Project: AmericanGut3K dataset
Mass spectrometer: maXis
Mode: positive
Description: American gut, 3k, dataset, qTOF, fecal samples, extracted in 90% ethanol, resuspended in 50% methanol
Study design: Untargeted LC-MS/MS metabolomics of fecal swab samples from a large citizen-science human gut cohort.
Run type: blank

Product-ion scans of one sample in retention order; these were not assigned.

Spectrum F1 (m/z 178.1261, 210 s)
"Mass","Abundance"
"119.0510","16"
"132.0513","6"
"178.1229","100"

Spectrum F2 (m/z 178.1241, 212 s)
"Mass","Abundance"
"97.9872","6"
"114.9620","4"
"119.0477","15"
"149.0222","8"
"155.9786","5"
"167.0221","12"
"178.1237","100"

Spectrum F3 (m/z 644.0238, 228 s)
"Mass","Abundance"
"131.9597","7"
"159.0857","10"
"182.0715","9"
"224.9836","8"
"247.9371","6"
"272.9905","9"
"325.0085","11"
"357.2397","6"
"381.9148","11"
"383.9261","7"
"395.9864","5"
"397.9754","6"
"401.0261","8"
"418.9890","6"
"421.8856","8"
"439.1217","6"
"445.0056","8"
"464.9237","6"
"469.4080","9"
"474.9970","5"
"487.0074","9"
"489.0016","8"
"497.0598","13"
"513.9930","7"
"519.9899","13"
"562.7988","8"
"577.3954","6"
"580.0174","7"
"592.3934","8"
"593.7449","11"
"601.9833","12"
"605.0403","9"
"621.6043","8"
"623.6980","7"
"642.0146","9"
"644.0167","100"

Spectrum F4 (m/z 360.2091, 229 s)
"Mass","Abundance"
"98.9858","33"
"140.0691","30"
"158.9273","27"
"163.0577","48"
"200.1016","82"
"231.0926","48"
"278.8853","43"
"295.0219","33"
"312.9888","43"
"313.1916","100"
"314.1989","42"
"338.3944","62"
"355.9006","40"

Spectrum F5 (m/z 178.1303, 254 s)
"Mass","Abundance"
"92.0579","15"
"93.9668","25"
"117.9153","30"
"118.9181","17"
"119.0505","100"
"136.9274","15"
"149.0134","15"
"154.9385","14"
"168.1199","13"
"168.9283","13"
"171.9877","17"
"172.9505","36"

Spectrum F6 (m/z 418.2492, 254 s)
"Mass","Abundance"
"108.0461","32"
"194.0191","17"
"201.9286","27"
"206.9340","17"
"220.9365","34"
"255.1615","18"
"275.1605","18"
"285.0664","17"
"329.8392","22"
"331.0056","22"
"356.8362","16"
"357.2133","19"
"367.8173","18"
"371.2393","65"
"375.9520","31"
"378.8870","19"
"385.6679","30"
"401.9725","20"
"414.9127","19"
"418.2515","100"

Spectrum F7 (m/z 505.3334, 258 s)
"Mass","Abundance"
"157.9744","8"
"202.0146","6"
"299.0182","6"
"304.8877","7"
"328.9218","9"
"337.2006","8"
"371.2139","12"
"373.9615","5"
"381.0119","9"
"423.9528","7"
"435.3795","10"
"444.9966","5"
"454.9568","8"
"456.8427","5"
"463.4625","5"
"471.0856","6"
"485.2466","6"
"505.3355","100"

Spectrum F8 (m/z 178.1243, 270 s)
"Mass","Abundance"
"89.0643","6"
"91.0571","8"
"114.9720","6"
"119.0502","44"
"136.0034","5"
"149.0108","10"
"153.9803","13"
"156.9903","4"
"167.0163","7"
"178.1250","100"

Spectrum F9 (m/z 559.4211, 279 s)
"Mass","Abundance"
"117.0895","100"
"174.9491","25"
"175.1319","34"
"176.1365","25"
"183.0043","22"
"194.0349","26"
"194.9959","37"
"212.1979","26"
"222.0338","22"
"233.1749","24"
"239.0325","27"
"246.9881","26"
"247.0436","21"
"291.2190","34"
"309.8763","18"
"349.1860","22"
"352.8399","39"
"429.2865","24"
"454.8369","22"
"485.0111","19"
"499.2287","18"
"537.2229","19"
"537.3190","23"
"540.8600","16"
"541.3989","60"
"542.4120","36"
"543.4275","26"

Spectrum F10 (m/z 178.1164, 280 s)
"Mass","Abundance"
"91.0549","74"
"119.0483","79"
"137.9682","26"
"149.0142","68"
"150.9738","41"
"153.9545","45"
"154.9412","41"
"166.1183","23"
"167.0206","100"

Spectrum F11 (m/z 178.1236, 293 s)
"Mass","Abundance"
"91.0549","8"
"119.0485","29"
"136.0472","7"
"149.0159","7"
"157.0611","5"
"167.0268","10"
"178.1240","100"

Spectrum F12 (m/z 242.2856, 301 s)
"Mass","Abundance"
"86.1034","19"
"113.0257","10"
"149.0037","7"
"203.9375","8"
"242.2870","100"

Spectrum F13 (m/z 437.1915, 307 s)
"Mass","Abundance"
"82.9420","9"
"87.0454","8"
"163.0280","9"
"205.0456","10"
"206.0193","7"
"224.0200","6"
"233.2299","12"
"234.0780","7"
"235.9185","10"
"299.0650","7"
"319.1954","6"
"355.2176","9"
"373.1286","6"
"375.0293","7"
"391.1372","9"
"395.2840","7"
"398.2957","6"
"400.0066","6"
"405.0117","12"
"414.8650","5"
"416.9659","7"
"418.9246","7"
"429.7885","6"
"437.1964","100"

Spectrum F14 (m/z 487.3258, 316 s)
"Mass","Abundance"
"125.0935","11"
"147.1260","6"
"149.0211","9"
"151.0131","9"
"169.0471","10"
"177.1262","9"
"185.1528","10"
"189.0311","6"
"221.1912","8"
"241.0710","6"
"337.6686","8"
"356.0060","6"
"369.9939","5"
"397.0442","6"
"419.1740","6"
"428.2404","6"
"463.9909","5"
"469.0485","6"
"484.2852","9"
"485.1707","6"
"487.3255","100"

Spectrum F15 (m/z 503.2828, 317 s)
"Mass","Abundance"
"82.9456","11"
"86.0949","9"
"175.1299","7"
"189.1348","9"
"231.0586","11"
"248.8791","6"
"250.1940","11"
"284.1839","8"
"293.1312","9"
"311.1312","7"
"383.1868","8"
"384.9097","6"
"417.7896","11"
"428.8231","5"
"431.1243","6"
"447.2444","6"
"448.0250","6"
"457.2647","6"
"458.2787","6"
"460.8620","6"
"461.7617","5"
"467.9995","8"
"501.3478","8"
"503.2831","100"

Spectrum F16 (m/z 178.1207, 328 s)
"Mass","Abundance"
"84.9587","6"
"91.0552","13"
"119.0514","10"
"172.9529","7"
"178.1242","100"

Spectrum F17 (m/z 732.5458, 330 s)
"Mass","Abundance"
"99.9878","37"
"117.0862","37"
"131.0709","28"
"159.0933","30"
"167.9795","32"
"175.1250","22"
"176.8966","25"
"209.0524","19"
"291.1994","22"
"291.2193","25"
"303.0220","26"
"345.1822","26"
"350.2644","33"
"408.3056","42"
"437.1940","19"
"589.4849","37"
"647.0939","34"
"648.9019","17"
"659.1473","25"
"692.9849","22"
"693.0641","22"
"732.5375","100"

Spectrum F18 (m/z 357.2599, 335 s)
"Mass","Abundance"
"109.1020","8"
"157.0319","7"
"161.0267","7"
"227.1387","5"
"233.0299","8"
"286.8225","6"
"311.0395","6"
"311.9247","5"
"317.2203","6"
"318.7845","6"
"341.2061","9"
"355.2437","11"
"357.2627","100"

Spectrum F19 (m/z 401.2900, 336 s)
"Mass","Abundance"
"130.9350","5"
"133.0965","5"
"161.0972","6"
"176.0403","8"
"203.1812","7"
"204.9627","9"
"209.0238","6"
"211.9415","4"
"212.9182","5"
"241.0343","7"
"246.9212","8"
"254.9273","7"
"262.9230","7"
"277.1338","7"
"299.7660","5"
"313.1808","5"
"316.9183","9"
"340.2671","4"
"346.9947","7"
"353.9572","6"
"357.0871","7"
"358.0618","15"
"376.9270","9"
"377.0052","9"
"378.0010","8"
"393.9474","4"
"399.1578","5"
"401.2886","100"

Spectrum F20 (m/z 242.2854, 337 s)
"Mass","Abundance"
"85.0974","5"
"189.9517","6"
"193.0017","5"
"197.1093","3"
"199.2254","3"
"200.2383","3"
"242.2862","100"

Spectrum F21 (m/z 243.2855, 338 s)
"Mass","Abundance"
"80.9480","26"
"85.1037","83"
"103.0723","36"
"197.0197","45"
"197.9037","32"
"243.2873","100"

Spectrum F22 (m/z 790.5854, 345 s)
"Mass","Abundance"
"99.0813","28"
"117.0905","100"
"131.0016","41"
"159.1135","38"
"175.1343","67"
"184.0749","24"
"227.0506","33"
"277.8438","41"
"289.1263","32"
"292.9403","34"
"306.2580","20"
"313.0505","46"
"320.0205","29"
"349.2596","29"
"367.2668","20"
"429.2932","22"
"587.1683","29"
"611.1140","26"
"688.2009","31"
"691.3733","26"
"696.0218","20"
"726.9786","32"
"755.0698","20"
"767.0298","21"
"770.0453","19"
"780.7267","40"
"790.5782","95"

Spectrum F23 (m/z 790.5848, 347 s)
"Mass","Abundance"
"99.0797","24"
"117.0920","54"
"135.1124","42"
"157.1013","26"
"175.1357","47"
"221.0342","22"
"233.1738","55"
"276.2644","66"
"340.1371","34"
"342.1102","26"
"365.1576","59"
"425.2614","28"
"448.1382","34"
"543.3988","28"
"596.9642","22"
"600.8644","31"
"673.0082","24"
"689.2458","23"
"695.6160","22"
"695.8755","39"
"716.7305","24"
"729.9306","28"
"730.1334","28"
"742.0861","22"
"773.4816","36"
"773.5784","51"
"773.9742","38"
"775.5810","26"
"790.5785","100"

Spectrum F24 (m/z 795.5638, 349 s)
"Mass","Abundance"
"117.0903","40"
"120.0817","100"
"281.9095","47"
"284.8628","70"
"434.8032","79"
"464.4297","40"
"468.0606","53"
"480.3310","51"
"560.9904","77"
"566.5637","43"
"581.0134","68"
"597.2972","43"
"605.2442","60"
"617.3193","38"
"677.0456","53"
"700.2905","53"
"733.5504","77"
"734.3581","34"
"752.0953","36"
"764.1262","34"
"779.8956","34"
"791.3627","34"
"791.6073","49"
"792.5955","60"
"793.3174","43"

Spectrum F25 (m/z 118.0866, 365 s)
"Mass","Abundance"
"94.9452","4"
"118.0865","100"

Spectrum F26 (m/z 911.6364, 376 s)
"Mass","Abundance"
"157.1055","3"
"197.9175","4"
"253.1913","5"
"259.1252","3"
"273.1726","2"
"275.0187","4"
"283.2621","3"
"313.2806","3"
"328.9009","3"
"359.8512","3"
"401.2489","4"
"656.6007","4"
"709.1141","2"
"737.5092","3"
"786.8059","4"
"811.3341","3"
"823.9279","4"
"839.7360","3"
"863.5828","3"
"879.0803","4"
"891.3924","4"
"896.9888","4"
"906.4295","4"
"907.2450","3"
"907.6714","5"
"909.6001","4"
"911.6306","100"

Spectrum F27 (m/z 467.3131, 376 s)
"Mass","Abundance"
"81.0318","8"
"117.0924","14"
"175.1304","6"
"212.9542","6"
"311.0627","9"
"351.2687","7"
"389.2454","7"
"447.2678","7"
"465.2422","8"
"467.3102","100"

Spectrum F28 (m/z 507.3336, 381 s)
"Mass","Abundance"
"98.0328","9"
"157.1174","10"
"163.0002","8"
"195.0194","5"
"200.1183","11"
"223.7929","12"
"255.0236","9"
"356.7901","7"
"410.3281","9"
"467.9628","8"
"505.2883","6"
"505.3263","6"
"507.3321","100"

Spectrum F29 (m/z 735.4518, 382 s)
"Mass","Abundance"
"182.1040","6"
"184.0716","16"
"225.0462","7"
"251.1995","7"
"366.9847","10"
"457.2823","6"
"494.3248","8"
"505.0563","6"
"545.3694","10"
"585.3515","6"
"631.4080","7"
"644.0317","8"
"663.4410","7"
"665.8587","5"
"687.8215","5"
"689.4310","20"
"690.4424","16"
"691.4495","7"
"725.4449","5"
"731.4991","5"
"732.4913","7"
"733.8347","6"
"735.4523","100"

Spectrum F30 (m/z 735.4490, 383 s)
"Mass","Abundance"
"177.1136","8"
"184.0739","4"
"242.1069","5"
"285.9901","5"
"313.1960","8"
"387.7413","8"
"393.2167","4"
"407.0313","10"
"414.8475","4"
"420.2253","5"
"479.3153","5"
"524.5168","10"
"529.1002","4"
"610.3224","4"
"624.1853","4"
"632.4059","7"
"685.6775","4"
"689.4011","4"
"689.4443","14"
"690.4453","8"
"701.0231","4"
"731.4862","7"
"732.5235","8"
"735.4489","100"

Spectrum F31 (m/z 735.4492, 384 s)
"Mass","Abundance"
"87.0452","7"
"198.0841","12"
"216.9276","7"
"313.2683","5"
"327.8699","11"
"439.3309","5"
"481.3271","5"
"622.0398","12"
"677.4081","6"
"689.4235","6"
"689.4590","9"
"690.2698","9"
"690.4484","16"
"691.4581","5"
"699.1995","9"
"719.1435","6"
"735.4488","100"

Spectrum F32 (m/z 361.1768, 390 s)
"Mass","Abundance"
"80.9493","13"
"89.0598","4"
"109.1031","7"
"121.0986","5"
"132.0654","9"
"242.8508","6"
"247.2403","7"
"303.1769","5"
"316.2320","5"
"341.1316","5"
"341.2434","5"
"359.1925","17"
"361.1740","100"

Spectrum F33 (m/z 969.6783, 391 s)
"Mass","Abundance"
"169.1042","6"
"181.1625","6"
"222.8862","5"
"284.1977","4"
"390.8449","9"
"460.8638","8"
"539.2277","5"
"703.0318","4"
"758.8763","5"
"799.8224","6"
"844.4708","6"
"853.6931","6"
"919.9707","5"
"947.4056","7"
"965.0990","4"
"969.6782","100"

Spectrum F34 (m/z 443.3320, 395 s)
"Mass","Abundance"
"85.0859","7"
"135.1179","8"
"181.1217","9"
"197.9444","8"
"306.2415","9"
"320.1549","11"
"381.2174","8"
"400.9875","9"
"414.2181","8"
"426.7968","6"
"428.4013","8"
"437.8357","7"
"440.2634","5"
"441.1827","6"
"441.3125","15"
"443.3363","100"

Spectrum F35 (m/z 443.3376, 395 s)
"Mass","Abundance"
"80.9475","6"
"166.0916","7"
"211.0193","6"
"216.1245","7"
"220.9730","5"
"401.9665","6"
"419.1074","6"
"440.3451","6"
"443.3344","100"

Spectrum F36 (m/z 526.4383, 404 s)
"Mass","Abundance"
"109.1001","60"
"142.9495","74"
"227.2022","55"
"244.1682","87"
"327.2061","100"
"379.2037","68"
"391.2630","58"
"509.4022","100"
"523.5990","50"

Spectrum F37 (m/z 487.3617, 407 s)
"Mass","Abundance"
"83.0214","11"
"118.9611","8"
"237.1617","9"
"251.0501","7"
"284.1451","8"
"397.2120","5"
"487.3606","100"

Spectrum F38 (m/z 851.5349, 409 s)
"Mass","Abundance"
"102.0690","7"
"200.2297","7"
"215.0858","7"
"221.0266","12"
"245.1259","10"
"273.0915","7"
"282.9081","7"
"313.2800","12"
"325.2711","5"
"330.2011","7"
"339.8232","9"
"465.7408","6"
"550.4454","7"
"571.6643","7"
"579.4167","9"
"587.2867","11"
"597.8165","7"
"614.2969","7"
"717.3570","8"
"805.5253","21"
"806.1793","5"
"806.4361","10"
"806.5268","6"
"808.5278","9"
"847.5703","11"
"848.5750","8"
"848.6114","9"
"851.5328","100"

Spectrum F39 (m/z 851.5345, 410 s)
"Mass","Abundance"
"87.0434","5"
"117.0359","3"
"227.1987","3"
"233.1167","4"
"254.0654","4"
"261.1757","3"
"297.2012","4"
"385.2626","3"
"429.2986","4"
"446.2068","3"
"464.3243","3"
"491.1082","4"
"510.4106","3"
"549.7589","6"
"598.1918","4"
"617.0666","3"
"647.3895","4"
"682.7742","5"
"721.3575","3"
"747.4882","3"
"759.4950","3"
"763.1840","3"
"804.0712","3"
"805.5338","10"
"807.5279","6"
"847.5930","6"
"848.6036","3"
"849.5860","9"
"849.8438","3"
"851.5331","100"

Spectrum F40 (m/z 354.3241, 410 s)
"Mass","Abundance"
"93.0361","22"
"107.0885","26"
"113.0757","24"
"115.0656","29"
"117.0767","52"
"117.1043","28"
"159.9211","20"
"191.1359","18"
"193.0858","29"
"195.1188","22"
"223.2400","20"
"310.6679","37"
"312.8698","25"
"313.2881","52"
"331.3036","100"
"332.3055","24"
"333.3174","46"
